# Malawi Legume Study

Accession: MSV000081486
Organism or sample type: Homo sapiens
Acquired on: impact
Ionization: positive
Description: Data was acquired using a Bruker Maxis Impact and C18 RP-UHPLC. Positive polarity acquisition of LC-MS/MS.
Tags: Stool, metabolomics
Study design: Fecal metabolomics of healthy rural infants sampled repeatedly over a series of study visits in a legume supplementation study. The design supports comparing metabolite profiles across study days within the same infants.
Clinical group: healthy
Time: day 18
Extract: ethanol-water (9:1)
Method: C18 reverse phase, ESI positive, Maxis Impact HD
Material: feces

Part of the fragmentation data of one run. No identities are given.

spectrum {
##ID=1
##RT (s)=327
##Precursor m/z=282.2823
#M/Z RelativeIntensity
282.2811 1.00
254.2825 0.05
245.2199 0.04
231.0512 0.05
230.1332 0.06
228.9816 0.04
226.0009 0.05
223.0916 0.06
219.0227 0.07
211.2070 0.05
206.9349 0.04
195.1775 0.04
183.1468 0.06
181.1273 0.04
179.1437 0.07
168.0377 0.05
160.0863 0.05
160.0109 0.06
158.2002 0.06
155.1453 0.07
141.1277 0.05
139.1071 0.04
137.0577 0.05
136.9403 0.05
133.1032 0.09
127.1143 0.06
113.0611 0.04
109.0959 0.05
107.0244 0.06
97.1028 0.11
95.0869 0.10
93.0719 0.04
86.0620 0.05
83.0877 0.06
81.0628 0.06
76.0394 0.05
}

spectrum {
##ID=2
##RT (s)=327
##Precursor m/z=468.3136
#M/Z RelativeIntensity
468.3123 1.00
465.0148 0.07
450.2984 0.14
440.1608 0.05
433.2162 0.05
426.9057 0.04
422.2995 0.04
420.7487 0.08
420.7053 0.07
420.1377 0.05
391.2166 0.06
369.2643 0.08
365.2715 0.05
363.0489 0.07
355.2304 0.05
330.9174 0.04
286.9294 0.05
285.2424 0.14
275.2044 0.05
258.1102 0.06
250.1332 0.08
234.1456 0.04
228.9784 0.07
227.0587 0.05
215.1821 0.05
215.1447 0.04
191.0178 0.05
184.0756 0.87
172.9601 0.09
156.0775 0.10
153.0847 0.05
152.0789 0.09
146.1157 0.06
140.0694 0.07
105.1119 0.10
104.1092 0.27
}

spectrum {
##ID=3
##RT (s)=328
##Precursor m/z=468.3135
#M/Z RelativeIntensity
468.3079 1.00
461.5250 0.06
457.2953 0.07
451.2986 0.11
450.2981 0.06
439.0000 0.06
399.3255 0.07
378.8600 0.08
342.1057 0.05
337.1117 0.05
334.0909 0.05
333.1644 0.04
329.2700 0.05
317.2336 0.04
314.0346 0.05
309.1705 0.05
303.2494 0.09
285.2426 0.09
280.1613 0.06
269.1677 0.07
258.1136 0.05
243.9189 0.05
203.1073 0.06
195.0346 0.05
184.0751 0.49
178.0230 0.05
168.0212 0.09
156.0784 0.06
151.0809 0.06
140.8944 0.05
127.1059 0.07
126.0947 0.06
125.0016 0.06
110.0766 0.06
104.1080 0.39
80.9488 0.05
}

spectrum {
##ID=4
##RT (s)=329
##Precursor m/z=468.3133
#M/Z RelativeIntensity
468.3110 1.00
466.3110 0.06
466.2760 0.05
462.8148 0.06
451.2951 0.06
449.9324 0.04
444.2892 0.07
429.3721 0.04
419.1589 0.06
408.6925 0.05
404.8323 0.04
398.0244 0.07
377.9214 0.04
351.0438 0.06
337.0978 0.07
331.2191 0.05
322.2682 0.05
318.0335 0.05
296.2327 0.04
296.0764 0.04
293.2147 0.04
285.2513 0.04
269.0109 0.05
258.1133 0.04
246.9260 0.04
245.0638 0.06
238.0076 0.06
214.9240 0.05
195.1490 0.06
184.0733 0.63
183.9047 0.05
163.0536 0.05
158.1037 0.04
125.0050 0.09
104.1086 0.28
86.0954 0.10
}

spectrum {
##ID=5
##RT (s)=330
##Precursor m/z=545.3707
#M/Z RelativeIntensity
545.3673 1.00
543.3668 0.06
543.2886 0.05
528.2951 0.06
525.2122 0.07
512.6768 0.10
508.3900 0.06
508.2003 0.06
503.3216 0.07
486.2431 0.06
479.2728 0.05
477.1874 0.06
440.5094 0.07
438.8393 0.05
420.0312 0.09
403.1110 0.08
398.9453 0.05
367.3274 0.06
367.0271 0.10
357.1459 0.07
311.1991 0.05
309.2021 0.09
268.2302 0.06
246.9409 0.08
227.1160 0.07
219.0816 0.05
214.9204 0.05
177.1074 0.05
175.8932 0.06
173.0667 0.08
169.1869 0.09
163.1201 0.08
162.1085 0.08
157.1268 0.10
155.0170 0.07
90.9794 0.07
}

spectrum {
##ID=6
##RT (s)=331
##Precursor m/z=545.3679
#M/Z RelativeIntensity
545.3725 1.00
531.3657 0.06
528.3974 0.09
527.3814 0.06
524.4128 0.06
508.0919 0.07
503.3291 0.06
502.9510 0.07
496.4637 0.08
490.3122 0.06
483.2092 0.08
469.3167 0.07
468.2123 0.08
464.1657 0.07
461.2686 0.06
402.1791 0.07
394.3289 0.06
374.9571 0.10
357.9635 0.06
349.1687 0.08
348.2660 0.07
347.9433 0.08
342.1524 0.08
340.0583 0.06
337.1103 0.11
321.1214 0.06
288.1607 0.06
265.9900 0.10
247.9770 0.06
245.1084 0.08
241.1052 0.07
223.1544 0.15
162.1164 0.12
120.0627 0.06
85.0272 0.08
}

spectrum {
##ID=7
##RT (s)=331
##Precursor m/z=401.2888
#M/Z RelativeIntensity
401.2908 1.00
399.3541 0.05
399.3203 0.13
399.2247 0.08
399.1727 0.07
399.1096 0.04
393.9914 0.08
383.3465 0.05
374.2517 0.11
370.2981 0.09
365.3305 0.05
357.1608 0.08
354.3337 0.05
343.2683 0.06
340.1178 0.06
316.9980 0.11
271.9253 0.05
271.0829 0.04
253.1953 0.04
243.0855 0.05
242.9997 0.09
240.9637 0.08
227.1826 0.04
213.1645 0.08
212.1554 0.06
196.9878 0.07
191.1033 0.05
187.0276 0.05
171.1080 0.04
171.0011 0.04
161.0163 0.05
145.1062 0.12
132.0441 0.05
122.1019 0.04
101.0615 0.06
80.9479 0.05
}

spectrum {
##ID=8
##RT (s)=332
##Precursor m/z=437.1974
#M/Z RelativeIntensity
437.2002 0.29
423.3359 0.08
422.2643 0.11
413.1959 0.04
384.1352 0.04
379.2132 0.04
373.2333 0.03
372.6525 0.03
371.0430 0.03
368.9930 0.04
361.2184 0.03
353.1219 0.05
347.9279 0.03
337.1167 0.03
335.1728 0.03
331.0272 0.04
317.2181 0.05
313.2548 0.03
300.2572 0.09
299.2610 1.00
290.8577 0.03
268.2665 0.06
216.0688 0.03
213.1705 0.05
204.1160 0.03
180.1006 0.04
165.0931 0.04
138.1387 0.03
137.0952 0.04
136.1191 0.05
123.1163 0.03
116.9947 0.03
109.0913 0.03
95.0858 0.04
89.0627 0.05
85.0293 0.03
}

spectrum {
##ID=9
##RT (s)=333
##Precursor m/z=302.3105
#M/Z RelativeIntensity
300.3154 0.03
300.2637 0.03
287.9273 0.02
285.0233 0.02
284.2946 0.23
283.2828 0.32
283.2481 0.05
282.3252 0.03
282.2810 1.00
268.1193 0.04
267.0855 0.04
266.2830 0.03
265.2914 0.03
264.2728 0.11
260.0222 0.02
256.2665 0.02
253.2745 0.03
252.2732 0.06
248.2435 0.02
243.8833 0.03
240.2669 0.02
223.1234 0.03
175.1588 0.03
152.0671 0.02
138.0902 0.03
135.1156 0.05
126.0354 0.03
119.0138 0.03
109.1042 0.04
107.0819 0.03
106.0517 0.02
97.1002 0.04
94.0753 0.03
83.0805 0.03
81.0692 0.06
79.0538 0.03
}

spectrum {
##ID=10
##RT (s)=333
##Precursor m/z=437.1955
#M/Z RelativeIntensity
437.1967 0.24
423.3521 0.04
422.2794 0.06
417.2617 0.03
414.0980 0.03
405.0432 0.06
401.1501 0.04
392.9893 0.04
391.2016 0.03
379.2319 0.05
360.9872 0.05
355.9405 0.04
353.1739 0.04
337.1273 0.04
300.9529 0.03
300.7509 0.04
300.2631 0.05
299.2581 1.00
297.2505 0.03
271.1120 0.03
268.2651 0.07
261.2483 0.03
259.1641 0.04
210.9813 0.04
176.1431 0.05
158.0905 0.03
154.9389 0.03
151.1479 0.03
147.0463 0.04
145.1025 0.04
127.1480 0.03
123.1181 0.04
99.9867 0.03
99.1164 0.09
97.0653 0.04
83.0864 0.03
}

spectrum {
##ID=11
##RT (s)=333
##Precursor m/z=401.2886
#M/Z RelativeIntensity
401.2936 1.00
399.3126 0.11
399.0784 0.04
384.3445 0.08
383.3128 0.04
367.7971 0.04
365.3246 0.05
355.9514 0.04
341.1832 0.07
339.0225 0.04
337.2041 0.04
337.1442 0.04
321.9699 0.04
298.9654 0.06
295.2109 0.05
293.1447 0.03
290.2195 0.05
276.2014 0.04
267.0773 0.05
262.9309 0.03
254.1383 0.03
249.2256 0.03
245.0730 0.05
229.0309 0.03
192.9641 0.05
192.9423 0.05
184.0694 0.04
161.1303 0.05
138.0799 0.06
133.9700 0.04
133.1034 0.04
132.0416 0.04
109.1053 0.04
100.1156 0.08
97.0669 0.06
}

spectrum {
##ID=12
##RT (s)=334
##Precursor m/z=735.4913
#M/Z RelativeIntensity
735.4893 1.00
733.6537 0.06
733.4094 0.07
695.0653 0.06
695.0101 0.06
658.9396 0.07
658.2124 0.07
648.2386 0.07
634.3890 0.06
591.2706 0.07
586.5820 0.07
573.6652 0.08
562.1823 0.07
555.2820 0.07
541.6075 0.06
535.2062 0.09
535.0554 0.06
501.0005 0.05
488.2306 0.09
440.2801 0.07
439.3255 0.07
372.8411 0.05
336.1972 0.07
318.1829 0.07
314.8581 0.06
301.1271 0.06
300.2915 0.07
294.0074 0.07
272.8489 0.07
268.1678 0.05
263.0900 0.07
226.9499 0.07
184.0710 0.15
175.1351 0.07
151.0749 0.07
102.8562 0.07
}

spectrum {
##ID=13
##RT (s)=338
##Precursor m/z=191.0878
#M/Z RelativeIntensity
191.0863 1.00
189.0718 0.11
185.0358 0.04
172.0992 0.09
165.0712 0.05
153.0660 0.07
152.0636 0.05
149.1739 0.07
135.0073 0.06
107.0160 0.05
97.9891 0.07
}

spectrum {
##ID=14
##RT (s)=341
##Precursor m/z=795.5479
#M/Z RelativeIntensity
795.5519 1.00
792.5900 0.02
792.5329 0.02
792.1556 0.01
791.6019 0.02
764.9254 0.01
738.9431 0.02
737.0524 0.01
726.9310 0.01
662.5834 0.01
651.8882 0.01
625.1277 0.01
607.4401 0.01
589.3729 0.01
571.9252 0.01
558.3056 0.01
527.2969 0.02
447.2878 0.02
431.2863 0.01
408.3194 0.01
393.1638 0.01
389.2181 0.02
329.1621 0.01
319.2302 0.01
305.2069 0.01
284.0175 0.01
277.0070 0.01
266.2924 0.01
251.0012 0.01
233.1870 0.02
231.1391 0.01
221.0223 0.01
198.8678 0.02
164.9184 0.02
147.0720 0.01
100.0400 0.02
}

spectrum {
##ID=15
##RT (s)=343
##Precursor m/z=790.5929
#M/Z RelativeIntensity
790.6022 1.00
789.0032 0.12
788.6744 0.14
786.5452 0.16
773.5678 0.18
773.3854 0.11
770.8077 0.11
739.6643 0.12
725.0348 0.14
706.1537 0.11
705.9929 0.11
693.0308 0.12
692.1385 0.14
667.9340 0.13
644.0369 0.15
576.9937 0.11
569.2994 0.14
553.3718 0.12
472.6970 0.15
472.2728 0.18
460.7367 0.15
459.0270 0.11
428.1653 0.12
296.1678 0.14
291.2127 0.10
287.1634 0.12
237.1528 0.12
184.0732 0.24
180.1064 0.11
175.1365 0.34
168.0409 0.37
154.0347 0.14
151.0115 0.21
147.0106 0.14
117.0916 0.47
90.9771 0.11
}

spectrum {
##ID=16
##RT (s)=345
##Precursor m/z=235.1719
#M/Z RelativeIntensity
235.1727 1.00
233.1581 0.05
201.9907 0.07
194.0130 0.09
191.0528 0.08
180.1101 0.08
179.1052 0.05
177.1045 0.06
176.0822 0.05
159.0084 0.06
155.0616 0.06
137.0598 0.08
131.9551 0.05
101.9857 0.08
100.9806 0.08
98.9775 0.06
}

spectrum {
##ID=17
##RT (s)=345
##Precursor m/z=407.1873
#M/Z RelativeIntensity
407.1844 1.00
405.3423 0.08
405.2694 0.06
379.0298 0.07
365.1395 0.07
363.0354 0.06
343.8270 0.06
341.1675 0.08
325.1693 0.10
322.8979 0.06
321.0775 0.06
303.1913 0.10
303.0334 0.09
299.9505 0.08
281.1062 0.13
248.0924 0.07
238.2489 0.08
222.1390 0.16
205.0125 0.07
204.0859 0.08
203.1173 0.08
203.0204 0.12
195.0011 0.07
154.9651 0.06
111.0801 0.07
101.0473 0.08
}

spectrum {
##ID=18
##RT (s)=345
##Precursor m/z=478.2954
#M/Z RelativeIntensity
478.2988 1.00
473.9813 0.07
468.7516 0.07
460.2942 0.21
458.3716 0.08
443.6736 0.10
435.2550 0.10
418.2466 0.13
417.2440 0.12
374.9650 0.08
351.0174 0.08
338.2796 0.45
337.2758 0.92
336.3086 0.12
332.2442 0.07
329.1584 0.08
313.2759 0.08
307.3006 0.09
306.2850 0.16
300.9216 0.07
284.9130 0.09
279.2014 0.09
247.1706 0.09
246.9272 0.07
237.1142 0.08
181.1215 0.08
172.9586 0.07
166.0715 0.08
165.0939 0.22
155.0176 0.08
150.9678 0.09
147.0336 0.08
138.9849 0.08
125.0987 0.11
103.0512 0.09
97.0654 0.07
}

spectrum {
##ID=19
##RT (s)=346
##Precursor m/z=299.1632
#M/Z RelativeIntensity
299.1632 1.00
297.1683 0.07
297.0816 0.08
291.0764 0.08
288.1907 0.10
284.1797 0.06
283.2843 0.11
282.2812 0.07
282.2491 0.08
279.2413 0.09
271.0822 0.07
270.2667 0.08
250.9459 0.07
245.1643 0.07
240.2498 0.06
239.2397 0.11
234.9203 0.08
225.0877 0.09
221.1853 0.07
201.0876 0.10
198.9916 0.08
195.9816 0.09
186.1375 0.09
175.9380 0.05
155.1473 0.06
111.1216 0.07
81.0701 0.10
}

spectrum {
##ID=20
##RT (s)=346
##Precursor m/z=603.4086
#M/Z RelativeIntensity
603.4131 1.00
594.3217 0.07
565.2912 0.08
558.2996 0.14
554.1693 0.07
540.2869 0.09
530.7806 0.12
520.8713 0.06
516.1032 0.08
496.2359 0.09
471.2121 0.08
466.3474 0.06
464.9709 0.07
463.2228 0.08
402.1261 0.08
381.1557 0.06
356.2894 0.09
330.1512 0.08
313.1638 0.07
308.9797 0.05
293.1857 0.06
274.1203 0.07
272.1856 0.07
263.2011 0.06
237.1396 0.05
215.1231 0.08
205.0917 0.08
191.0720 0.06
180.1062 0.07
177.0940 0.10
163.1530 0.06
140.9040 0.08
140.0711 0.07
137.0601 0.07
99.1381 0.09
88.0486 0.06
}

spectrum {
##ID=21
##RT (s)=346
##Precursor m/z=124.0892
#M/Z RelativeIntensity
124.0882 1.00
84.9614 0.06
80.0323 0.04
}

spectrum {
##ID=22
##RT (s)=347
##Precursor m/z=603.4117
#M/Z RelativeIntensity
603.4122 1.00
601.3115 0.12
601.1995 0.06
601.1311 0.06
600.3737 0.06
585.8954 0.05
582.8425 0.07
557.2922 0.08
548.2538 0.05
539.2740 0.14
539.0215 0.06
538.2560 0.07
531.8104 0.06
521.2711 0.09
518.1822 0.10
507.1969 0.06
485.2468 0.08
451.1931 0.06
449.0662 0.07
421.1697 0.06
408.2145 0.05
395.1845 0.05
365.1156 0.07
337.1120 0.12
331.2121 0.07
327.1572 0.07
314.2702 0.06
303.0762 0.06
277.9026 0.08
261.9483 0.10
249.9332 0.10
243.9256 0.07
239.1206 0.07
212.1371 0.07
190.0817 0.16
173.1143 0.08
}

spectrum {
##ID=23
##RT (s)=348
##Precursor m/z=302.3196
#M/Z RelativeIntensity
300.2913 0.10
300.2650 0.10
292.9841 0.14
290.9946 0.10
288.0139 0.14
285.3018 0.32
285.1792 0.15
284.2957 1.00
283.2795 0.19
283.1716 0.14
268.2965 0.08
267.2950 0.10
266.2995 0.14
255.2952 0.23
254.2849 0.10
240.2673 0.15
227.2109 0.12
226.2638 0.10
214.9879 0.10
213.1180 0.10
212.2448 0.11
165.0776 0.12
160.9909 0.17
137.1368 0.09
125.1306 0.13
125.0366 0.15
123.1184 0.09
122.0596 0.18
84.0870 0.24
81.0679 0.14
}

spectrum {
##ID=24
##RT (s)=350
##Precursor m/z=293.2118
#M/Z RelativeIntensity
293.2090 1.00
287.0793 0.04
276.0468 0.08
265.1764 0.06
235.1292 0.04
225.0249 0.04
224.0663 0.05
213.9815 0.07
202.0858 0.07
169.1179 0.06
163.0078 0.09
156.0087 0.07
148.0611 0.06
133.1049 0.07
104.0933 0.08
}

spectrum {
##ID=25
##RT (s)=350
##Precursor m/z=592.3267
#M/Z RelativeIntensity
592.3195 0.08
590.3448 0.04
590.3047 0.04
589.4275 0.05
589.3035 0.06
571.2938 0.04
506.7908 0.04
470.2661 0.05
469.2617 0.08
468.2498 0.07
464.2351 0.04
441.9650 0.03
417.0224 0.03
405.0758 0.03
345.1773 0.11
344.1755 0.25
343.1721 0.40
305.1895 0.19
303.1725 0.05
301.1241 0.04
300.1473 0.11
299.1427 1.00
283.1470 0.03
278.1973 0.04
271.1418 0.05
269.9233 0.04
245.1327 0.03
226.1441 0.06
225.1069 0.04
212.1324 0.04
211.2106 0.03
181.1084 0.06
180.1043 0.40
136.0801 0.03
124.0835 0.03
104.1054 0.04
}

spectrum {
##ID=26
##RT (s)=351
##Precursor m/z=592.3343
#M/Z RelativeIntensity
592.3268 0.22
590.3087 0.07
589.4157 0.04
568.0652 0.04
478.9642 0.03
471.2774 0.05
470.2502 0.03
468.2485 0.07
466.2422 0.06
345.1800 0.15
344.1754 0.28
344.1319 0.05
343.1689 0.48
313.3069 0.03
305.1916 0.10
303.1683 0.12
301.1533 0.09
300.1365 0.13
299.1405 1.00
286.1766 0.03
285.1439 0.03
284.1075 0.03
271.1421 0.12
253.1404 0.03
231.1069 0.03
213.0316 0.03
212.1339 0.07
211.1210 0.06
197.1085 0.07
182.0562 0.03
182.0235 0.03
181.1037 0.07
180.1040 0.28
164.0714 0.05
145.1068 0.03
142.9409 0.03
}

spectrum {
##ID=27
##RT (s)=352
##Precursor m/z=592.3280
#M/Z RelativeIntensity
592.3292 0.14
589.2982 0.06
520.3544 0.03
512.8403 0.03
467.2495 0.03
466.2397 0.04
465.2336 0.03
464.2645 0.03
354.6705 0.03
345.1658 0.03
344.1754 0.28
343.1696 0.37
305.1854 0.11
305.1548 0.04
303.1710 0.08
302.1573 0.04
301.1544 0.25
301.1182 0.05
300.1457 0.16
299.1405 1.00
286.1740 0.05
285.1613 0.07
284.1220 0.03
280.1288 0.03
273.0084 0.03
272.1512 0.04
269.1331 0.04
228.1316 0.04
225.1434 0.03
225.0896 0.04
212.1327 0.07
181.1079 0.07
180.1037 0.23
174.0447 0.03
152.0724 0.03
102.0678 0.03
}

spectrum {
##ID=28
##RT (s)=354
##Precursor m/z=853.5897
#M/Z RelativeIntensity
853.5962 1.00
851.5418 0.05
850.6254 0.04
828.1656 0.04
818.1315 0.04
815.0091 0.04
786.1617 0.05
784.9749 0.04
753.1353 0.03
747.0709 0.03
745.1949 0.04
718.8622 0.03
694.2070 0.03
685.5779 0.05
620.0714 0.05
567.8708 0.04
557.9434 0.06
556.3383 0.05
552.9965 0.05
551.8021 0.05
498.2589 0.03
484.2522 0.06
436.1825 0.04
397.0443 0.04
388.8059 0.04
355.2138 0.05
343.1162 0.03
322.1522 0.05
242.2901 0.04
239.0989 0.05
233.0626 0.04
229.0134 0.03
166.1002 0.07
147.0139 0.04
146.9820 0.04
140.0669 0.06
}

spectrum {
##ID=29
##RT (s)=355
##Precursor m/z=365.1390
#M/Z RelativeIntensity
365.1373 1.00
363.2843 0.11
363.1780 0.05
349.2923 0.05
347.0248 0.05
341.0602 0.05
339.2227 0.08
321.2145 0.05
305.1622 0.05
304.0447 0.06
302.0686 0.07
296.9507 0.08
272.1303 0.09
248.1592 0.07
226.9546 0.05
202.0836 0.09
198.8441 0.07
193.0069 0.06
163.0621 0.06
135.0564 0.05
89.0602 0.05
}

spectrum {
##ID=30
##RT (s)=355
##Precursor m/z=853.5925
#M/Z RelativeIntensity
853.5915 1.00
850.6476 0.05
813.1257 0.03
797.1880 0.02
764.1890 0.02
738.9982 0.02
735.4882 0.02
730.2861 0.03
728.0319 0.03
716.5446 0.03
684.1536 0.03
673.7148 0.02
660.1938 0.03
651.4301 0.03
645.2816 0.02
606.7911 0.03
573.1559 0.02
565.8757 0.02
527.1547 0.03
518.3114 0.03
511.6591 0.03
508.2387 0.03
454.4227 0.04
428.8162 0.05
379.2682 0.03
372.0575 0.03
371.2038 0.03
365.3191 0.04
351.9644 0.04
317.0614 0.03
303.1688 0.03
263.0115 0.02
180.1064 0.02
173.0194 0.04
163.0517 0.05
129.1026 0.03
}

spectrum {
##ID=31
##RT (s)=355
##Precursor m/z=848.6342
#M/Z RelativeIntensity
848.6298 1.00
833.8224 0.34
818.0073 0.38
811.0024 0.40
800.3209 0.28
798.9901 0.54
776.6536 0.28
712.3521 0.35
625.7142 0.35
606.8235 0.35
582.8519 0.26
562.2063 0.31
531.1042 0.34
511.8021 0.29
469.0470 0.35
442.8538 0.28
438.8882 0.34
433.2326 0.32
429.8373 0.41
421.2474 0.28
366.9944 0.37
360.8749 0.35
327.8735 0.28
313.2788 0.53
296.9945 0.28
295.1542 0.28
234.1788 0.31
233.1696 0.31
210.9053 0.26
195.0010 0.34
184.0730 0.44
179.9769 0.47
159.1355 0.32
149.1381 0.51
117.0926 0.32
114.1464 0.34
}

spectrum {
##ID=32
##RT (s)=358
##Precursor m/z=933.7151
#M/Z RelativeIntensity
649.2894 0.01
641.4781 0.02
639.4437 0.01
638.4714 0.01
637.4674 0.07
637.3008 0.02
636.4632 0.33
635.4611 1.00
635.3084 0.01
378.2401 0.02
375.2331 0.01
374.2323 0.02
373.2330 0.08
363.1267 0.01
357.2242 0.02
356.2211 0.16
355.2184 0.94
343.2263 0.15
339.2131 0.03
338.2134 0.10
337.2082 0.43
337.1614 0.02
320.2003 0.02
319.1977 0.07
262.1096 0.01
261.1037 0.10
243.0938 0.03
225.0800 0.02
}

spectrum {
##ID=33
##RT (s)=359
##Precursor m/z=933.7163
#M/Z RelativeIntensity
807.3748 0.02
650.3105 0.07
649.2958 0.02
638.4707 0.03
637.4662 0.11
636.4669 0.32
635.4599 0.78
635.1968 0.02
633.4374 0.03
633.2631 0.03
632.2833 0.03
485.1544 0.02
426.0152 0.02
414.9075 0.02
401.1947 0.02
393.9710 0.02
374.2283 0.04
373.2299 0.09
369.6541 0.02
359.1415 0.02
357.2278 0.07
356.2246 0.17
355.2194 1.00
343.2271 0.09
339.2351 0.02
338.2097 0.13
338.1700 0.02
337.2086 0.48
337.1535 0.04
319.1941 0.08
299.2364 0.03
284.1323 0.02
261.1039 0.02
254.1288 0.02
243.0921 0.05
104.1088 0.02
}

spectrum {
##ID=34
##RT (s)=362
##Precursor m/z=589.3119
#M/Z RelativeIntensity
468.2545 0.16
466.2344 0.13
465.2167 0.05
464.2261 0.06
406.2091 0.05
344.1725 0.20
343.1719 0.52
305.1860 0.09
304.1774 0.04
303.1747 0.54
302.1619 0.15
301.3600 0.05
301.1588 1.00
301.1124 0.05
300.7520 0.05
300.1422 0.13
299.1419 0.49
299.1043 0.05
291.1733 0.04
286.1377 0.08
285.1644 0.11
284.1083 0.06
283.1482 0.05
283.1263 0.05
274.1606 0.05
271.1494 0.07
271.1202 0.05
265.7751 0.04
242.1412 0.06
240.1241 0.06
214.1290 0.05
213.0534 0.04
193.2154 0.08
180.1029 0.68
167.0918 0.05
124.0769 0.04
}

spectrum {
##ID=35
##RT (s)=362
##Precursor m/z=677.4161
#M/Z RelativeIntensity
677.4107 1.00
674.5424 0.07
674.4064 0.08
629.2656 0.08
617.0242 0.08
575.3766 0.09
573.3698 0.08
547.5532 0.10
543.2359 0.08
541.1860 0.07
539.5565 0.09
538.5257 0.09
537.5096 0.10
527.0162 0.06
518.8330 0.07
502.6505 0.07
496.7650 0.11
494.2000 0.07
485.0646 0.06
385.1915 0.06
378.2135 0.06
365.1305 0.07
363.1643 0.06
348.8725 0.06
337.1061 0.18
337.0807 0.09
316.8004 0.11
312.1079 0.07
305.1284 0.10
302.1128 0.08
295.0875 0.08
280.1188 0.10
248.1020 0.06
232.1360 0.12
141.0540 0.09
128.0713 0.06
}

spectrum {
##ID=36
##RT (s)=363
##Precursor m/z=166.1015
#M/Z RelativeIntensity
166.0981 0.35
155.0345 0.05
149.0836 0.06
124.0877 1.00
102.9751 0.04
84.9603 0.23
}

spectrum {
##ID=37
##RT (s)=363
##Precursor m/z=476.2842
#M/Z RelativeIntensity
476.2805 1.00
473.3032 0.09
459.2618 0.07
441.3374 0.08
440.5358 0.05
434.1826 0.05
433.2756 0.08
433.2361 0.35
433.2011 0.06
423.3323 0.06
419.0739 0.08
416.2307 0.07
415.2238 0.11
411.1126 0.06
400.1090 0.06
396.2170 0.08
391.0532 0.07
353.2601 0.05
339.2849 0.15
337.2745 0.11
327.2592 0.05
315.2935 0.05
314.2772 0.06
313.2712 0.17
306.2863 0.07
300.1415 0.06
285.2520 0.09
242.8716 0.07
230.0307 0.05
205.1302 0.06
161.1310 0.06
159.1218 0.05
120.9693 0.12
115.0585 0.05
102.9815 0.05
97.1076 0.06
}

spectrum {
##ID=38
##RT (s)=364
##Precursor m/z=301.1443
#M/Z RelativeIntensity
301.1447 1.00
299.3208 0.06
299.1376 0.04
297.0659 0.08
289.1421 0.05
287.1512 0.07
282.2883 0.13
282.1328 0.05
281.1429 0.05
270.2888 0.09
263.2349 0.05
255.2976 0.06
255.0782 0.06
245.2253 0.09
242.2844 0.08
240.2790 0.06
232.9760 0.05
231.0675 0.06
228.0674 0.06
225.9904 0.05
222.1220 0.07
207.1736 0.07
203.1794 0.05
198.1533 0.07
191.1912 0.05
184.9800 0.08
179.1458 0.04
163.1483 0.08
162.0014 0.08
135.0894 0.06
135.0137 0.05
130.0982 0.05
109.1042 0.14
97.0638 0.08
95.0885 0.06
79.0556 0.05
}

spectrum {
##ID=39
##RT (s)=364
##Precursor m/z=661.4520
#M/Z RelativeIntensity
661.4572 1.00
659.1450 0.06
644.3182 0.07
619.4277 0.07
610.0635 0.05
595.3094 0.08
583.9666 0.07
544.9024 0.06
542.8635 0.10
537.0266 0.07
522.5356 0.07
512.9878 0.06
505.4104 0.09
498.2566 0.07
496.8909 0.09
478.5746 0.07
477.2888 0.06
437.1950 0.09
417.7538 0.06
407.2208 0.08
393.0124 0.06
361.1861 0.06
338.1128 0.06
336.1672 0.07
320.0561 0.06
310.1851 0.07
306.2252 0.07
299.1405 0.08
268.1436 0.07
243.0336 0.08
242.2847 0.09
231.0562 0.08
163.0960 0.05
124.0847 0.08
95.0880 0.08
82.9481 0.07
}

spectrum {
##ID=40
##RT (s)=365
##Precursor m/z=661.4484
#M/Z RelativeIntensity
661.4554 1.00
658.4951 0.10
645.3121 0.09
619.3813 0.09
619.2615 0.10
610.5325 0.10
583.1123 0.08
568.9003 0.06
558.0261 0.10
534.7908 0.08
530.1382 0.09
513.2985 0.08
513.0515 0.08
473.4463 0.12
376.1674 0.06
365.1270 0.08
361.0167 0.08
343.0595 0.12
337.9277 0.07
337.1125 0.13
324.0241 0.07
296.9755 0.09
291.0013 0.08
274.2532 0.08
235.9617 0.12
223.9050 0.08
221.1392 0.08
215.0607 0.07
187.8957 0.08
183.0845 0.06
180.1022 0.08
179.1311 0.08
139.1100 0.09
125.9851 0.07
109.0286 0.07
102.0694 0.09
}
